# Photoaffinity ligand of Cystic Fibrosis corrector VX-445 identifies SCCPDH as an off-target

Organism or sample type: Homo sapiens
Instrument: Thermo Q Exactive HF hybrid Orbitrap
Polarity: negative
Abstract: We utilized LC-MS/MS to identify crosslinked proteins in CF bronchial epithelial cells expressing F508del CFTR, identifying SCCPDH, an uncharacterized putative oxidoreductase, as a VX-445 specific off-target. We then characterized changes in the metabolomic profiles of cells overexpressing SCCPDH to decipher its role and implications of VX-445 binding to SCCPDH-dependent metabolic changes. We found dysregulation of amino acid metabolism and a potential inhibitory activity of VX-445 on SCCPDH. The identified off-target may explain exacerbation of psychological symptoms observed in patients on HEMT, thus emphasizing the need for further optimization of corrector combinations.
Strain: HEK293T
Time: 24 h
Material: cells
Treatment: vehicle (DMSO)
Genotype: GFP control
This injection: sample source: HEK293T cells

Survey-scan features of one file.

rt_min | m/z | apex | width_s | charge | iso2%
17.69 | 190.928 | 6.3e4 | 2 | - | -
17.69 | 121.040 | 4.0e4 | 4 | - | -
17.71 | 146.965 | 7.4e4 | 2 | - | -
17.71 | 107.025 | 5.4e4 | 2 | - | -
17.72 | 112.985 | 2.2e5 | 2 | - | -
17.74 | 90.010 | 6.1e4 | 2 | - | -
17.74 | 107.025 | 5.5e4 | 2 | - | -
17.77 | 95.025 | 3.7e4 | 24 | - | -
17.78 | 112.985 | 2.3e5 | 2 | - | -
17.78 | 174.955 | 2.0e5 | 2 | - | -
17.78 | 116.928 | 3.7e4 | 1 | - | -
17.78 | 96.970 | 2.5e5 | 19 | - | -
17.78 | 107.025 | 5.8e4 | 7 | - | -
17.78 | 190.928 | 6.4e4 | 11 | - | -
17.79 | 78.959 | 8.9e4 | 7 | - | -
17.79 | 132.867 | 1.3e5 | 6 | - | -
17.79 | 134.046 | 7.0e4 | 13 | - | -
17.82 | 90.010 | 5.4e4 | 2 | - | -
17.83 | 174.955 | 2.0e5 | 4 | - | -
17.85 | 132.867 | 1.2e5 | 3 | - | -
17.86 | 116.928 | 4.7e4 | 46 | - | -
17.86 | 91.030 | 3.5e4 | 22 | - | -
17.86 | 107.025 | 5.9e4 | 18 | - | -
17.87 | 174.955 | 2.0e5 | 1 | - | -
17.89 | 146.965 | 7.8e4 | 13 | - | -
17.91 | 132.867 | 1.4e5 | 10 | - | -
17.91 | 134.046 | 6.7e4 | 6 | - | -
17.93 | 136.862 | 4.1e4 | 774 | - | -
17.93 | 174.955 | 2.0e5 | 2 | - | -
17.93 | 84.009 | 2.7e4 | 381 | - | -
17.94 | 146.965 | 7.6e4 | 8 | - | -
17.95 | 174.955 | 2.0e5 | 2 | - | -
17.95 | 106.040 | 6.7e4 | 4 | - | -
17.96 | 78.959 | 8.3e4 | 5 | - | -
17.96 | 112.985 | 2.4e5 | 4 | - | -
17.97 | 90.010 | 6.0e4 | 11 | - | -
17.98 | 89.024 | 1.8e5 | 1 | - | -
17.98 | 134.046 | 7.0e4 | 8 | - | -
18.00 | 174.955 | 2.0e5 | 2 | - | -
18.01 | 109.040 | 4.5e4 | 6 | - | -
18.02 | 96.969 | 2.4e5 | 6 | - | -
18.02 | 90.010 | 5.5e4 | 2 | - | -
18.03 | 174.955 | 2.1e5 | 1 | - | -
18.03 | 112.985 | 2.4e5 | 6 | - | -
18.05 | 174.955 | 1.9e5 | 3 | - | -
18.05 | 109.040 | 4.3e4 | 9 | - | -
18.05 | 106.040 | 8.0e4 | 5 | 1 | -
18.07 | 78.959 | 8.5e4 | 6 | - | -
18.09 | 112.985 | 2.4e5 | 5 | - | -
18.10 | 174.955 | 2.0e5 | 3 | - | -
18.10 | 190.928 | 6.2e4 | 14 | - | -
18.11 | 132.867 | 1.4e5 | 7 | - | -
18.11 | 106.040 | 5.5e4 | 6 | - | -
18.12 | 83.025 | 3.1e4 | 295 | - | -
18.15 | 134.046 | 6.6e4 | 3 | - | -
18.15 | 174.955 | 1.9e5 | 3 | - | -
18.17 | 112.985 | 2.5e5 | 7 | - | -
18.17 | 89.024 | 1.9e5 | 2 | - | -
18.17 | 134.046 | 7.4e4 | 2 | - | -
18.17 | 107.024 | 6.0e4 | 6 | - | -
18.17 | 94.005 | 2.7e4 | 331 | - | -
18.20 | 174.955 | 1.9e5 | 5 | - | -
18.20 | 89.024 | 1.6e5 | 1 | - | -
18.20 | 95.025 | 3.9e4 | 21 | - | -
18.21 | 146.965 | 7.6e4 | 4 | - | -
18.22 | 106.040 | 8.2e4 | 3 | - | -
18.22 | 96.969 | 2.3e5 | 1 | - | -
18.22 | 132.867 | 1.4e5 | 4 | - | -
18.22 | 190.928 | 6.1e4 | 11 | - | -
18.23 | 104.025 | 4.9e4 | 29 | - | -
18.24 | 146.965 | 7.7e4 | 3 | - | -
18.25 | 89.024 | 1.7e5 | 3 | - | -
18.26 | 96.969 | 2.3e5 | 3 | - | -
18.26 | 134.046 | 6.6e4 | 5 | - | -
18.27 | 146.938 | 4.2e4 | 254 | - | -
18.27 | 89.024 | 1.7e5 | 2 | - | -
18.28 | 106.040 | 7.0e4 | 8 | - | -
18.28 | 96.969 | 2.4e5 | 6 | - | -
18.29 | 107.025 | 5.9e4 | 15 | - | -
18.32 | 191.019 | 5.4e4 | 5 | - | -
18.32 | 174.955 | 1.9e5 | 8 | - | -
18.32 | 121.040 | 3.8e4 | 62 | - | -
18.34 | 112.985 | 2.4e5 | 7 | - | -
18.34 | 164.956 | 3.5e4 | 44 | - | -
18.36 | 134.046 | 7.1e4 | 11 | - | -
18.37 | 78.959 | 8.4e4 | 10 | - | -
18.37 | 146.965 | 7.8e4 | 11 | - | -
18.40 | 132.867 | 1.3e5 | 5 | - | -
18.41 | 90.010 | 5.7e4 | 4 | - | -
18.43 | 132.867 | 1.2e5 | 2 | - | -
18.43 | 78.959 | 8.1e4 | 3 | - | -
18.44 | 174.955 | 1.8e5 | 3 | - | -
18.45 | 106.041 | 6.9e4 | 6 | - | -
18.45 | 90.010 | 5.6e4 | 2 | - | -
18.45 | 191.019 | 5.3e4 | 31 | - | -
18.46 | 132.867 | 1.2e5 | 3 | - | -
18.47 | 78.959 | 8.6e4 | 3 | - | -
18.47 | 146.965 | 8.4e4 | 6 | - | -
18.48 | 90.010 | 5.3e4 | 2 | - | -
18.48 | 190.928 | 6.2e4 | 24 | - | -
18.51 | 109.040 | 4.9e4 | 49 | - | -
18.51 | 132.867 | 1.3e5 | 5 | - | -
18.51 | 134.046 | 7.0e4 | 11 | - | -
18.52 | 96.970 | 2.4e5 | 20 | - | -
18.54 | 89.024 | 1.7e5 | 1 | - | -
18.54 | 90.010 | 5.5e4 | 4 | - | -
18.55 | 174.955 | 1.8e5 | 4 | - | -
18.55 | 235.926 | 4.1e4 | 586 | - | -
18.56 | 78.959 | 8.1e4 | 6 | - | -
18.56 | 104.025 | 4.8e4 | 22 | - | -
18.60 | 112.985 | 2.5e5 | 21 | - | -
18.63 | 174.955 | 1.8e5 | 6 | - | -
18.63 | 107.025 | 5.8e4 | 14 | - | -
18.66 | 95.025 | 3.8e4 | 354 | - | -
18.66 | 89.024 | 1.8e5 | 4 | - | -
18.67 | 78.959 | 7.8e4 | 8 | - | -
18.69 | 134.046 | 6.7e4 | 3 | - | -
18.70 | 106.041 | 5.9e4 | 4 | 1 | -
18.71 | 174.956 | 1.8e5 | 2 | - | -
18.73 | 134.046 | 6.8e4 | 8 | - | -
18.78 | 78.959 | 8.0e4 | 10 | - | -
18.79 | 89.024 | 1.8e5 | 11 | - | -
18.81 | 96.970 | 2.3e5 | 6 | - | -
18.82 | 104.025 | 4.5e4 | 20 | - | -
18.82 | 90.010 | 5.8e4 | 19 | - | -
18.84 | 134.046 | 6.2e4 | 1 | - | -
18.85 | 146.965 | 8.2e4 | 20 | - | -
18.86 | 134.046 | 6.5e4 | 3 | - | -
18.88 | 132.867 | 1.3e5 | 12 | - | -
18.90 | 90.010 | 5.3e4 | 2 | - | -
18.90 | 96.970 | 2.2e5 | 3 | - | -
18.90 | 174.955 | 1.7e5 | 8 | - | -
18.91 | 121.040 | 3.8e4 | 345 | - | -
18.94 | 191.019 | 4.4e4 | 105 | - | -
18.95 | 146.965 | 8.7e4 | 6 | - | -
18.95 | 78.959 | 7.6e4 | 2 | - | -
18.95 | 174.956 | 1.7e5 | 3 | - | -
18.95 | 134.046 | 6.5e4 | 6 | - | -
18.95 | 90.010 | 5.5e4 | 3 | - | -
18.96 | 112.985 | 2.5e5 | 12 | - | -
18.96 | 96.970 | 2.1e5 | 2 | - | -
18.97 | 106.041 | 5.7e4 | 4 | - | -
19.00 | 78.959 | 7.7e4 | 4 | - | -
19.00 | 90.010 | 5.4e4 | 3 | - | -
19.01 | 89.024 | 1.7e5 | 12 | - | -
19.02 | 78.959 | 7.9e4 | 6 | - | -
19.03 | 174.955 | 1.7e5 | 11 | - | -
19.03 | 132.867 | 1.3e5 | 4 | - | -
19.04 | 107.025 | 5.7e4 | 7 | 1 | -
19.05 | 90.010 | 5.6e4 | 2 | - | -
19.06 | 112.985 | 2.5e5 | 6 | - | -
19.08 | 109.040 | 4.1e4 | 6 | - | -
19.08 | 146.965 | 8.6e4 | 15 | - | -
19.08 | 134.046 | 6.4e4 | 5 | - | -
19.09 | 96.969 | 2.2e5 | 13 | - | -
19.10 | 89.024 | 1.7e5 | 5 | - | -
19.10 | 134.046 | 5.5e4 | 1 | - | -
19.11 | 132.867 | 1.2e5 | 3 | - | -
19.15 | 106.041 | 6.6e4 | 10 | 1 | -
19.15 | 107.025 | 5.8e4 | 6 | - | -
19.16 | 78.959 | 7.8e4 | 6 | - | -
19.17 | 134.046 | 6.1e4 | 3 | - | -
19.17 | 90.010 | 5.6e4 | 8 | - | -
19.18 | 116.928 | 4.6e4 | 9 | - | -
19.19 | 174.955 | 1.6e5 | 2 | - | -
19.19 | 109.040 | 4.8e4 | 55 | - | -
19.21 | 112.985 | 2.5e5 | 12 | - | -
19.21 | 132.867 | 1.3e5 | 5 | - | -
19.21 | 134.046 | 6.4e4 | 2 | - | -
19.21 | 104.025 | 4.5e4 | 8 | - | -
19.22 | 91.030 | 3.6e4 | 194 | - | -
19.23 | 132.867 | 1.2e5 | 7 | - | -
19.24 | 174.955 | 1.6e5 | 11 | - | -
19.25 | 90.010 | 5.2e4 | 4 | - | -
19.25 | 134.046 | 6.5e4 | 10 | - | -
19.31 | 96.969 | 2.1e5 | 1 | - | -
19.32 | 89.024 | 1.7e5 | 4 | - | -
19.32 | 190.928 | 5.2e4 | 4 | - | -
19.33 | 96.969 | 2.2e5 | 3 | - | -
19.33 | 107.025 | 5.8e4 | 9 | - | -
19.33 | 90.010 | 5.7e4 | 7 | - | -
19.36 | 96.960 | 2.4e4 | 174 | - | -
19.36 | 132.867 | 1.1e5 | 3 | - | -
19.37 | 89.024 | 1.7e5 | 3 | - | -
19.37 | 146.965 | 8.8e4 | 8 | - | -
19.37 | 107.025 | 5.6e4 | 10 | - | -
19.40 | 132.867 | 1.2e5 | 2 | - | -
19.41 | 174.955 | 1.6e5 | 3 | - | -
19.43 | 90.010 | 5.5e4 | 3 | - | -
19.43 | 146.965 | 8.6e4 | 6 | - | -
19.45 | 89.024 | 1.8e5 | 6 | - | -
19.45 | 174.955 | 1.6e5 | 2 | - | -
19.45 | 106.041 | 6.7e4 | 31 | - | -
19.46 | 112.985 | 2.5e5 | 8 | - | -
19.46 | 96.970 | 2.2e5 | 7 | - | -
19.46 | 132.867 | 1.2e5 | 6 | - | -
19.48 | 90.010 | 5.5e4 | 3 | - | -
19.50 | 174.955 | 1.6e5 | 3 | - | -
19.50 | 96.970 | 2.1e5 | 2 | - | -
19.51 | 89.024 | 1.7e5 | 11 | - | -
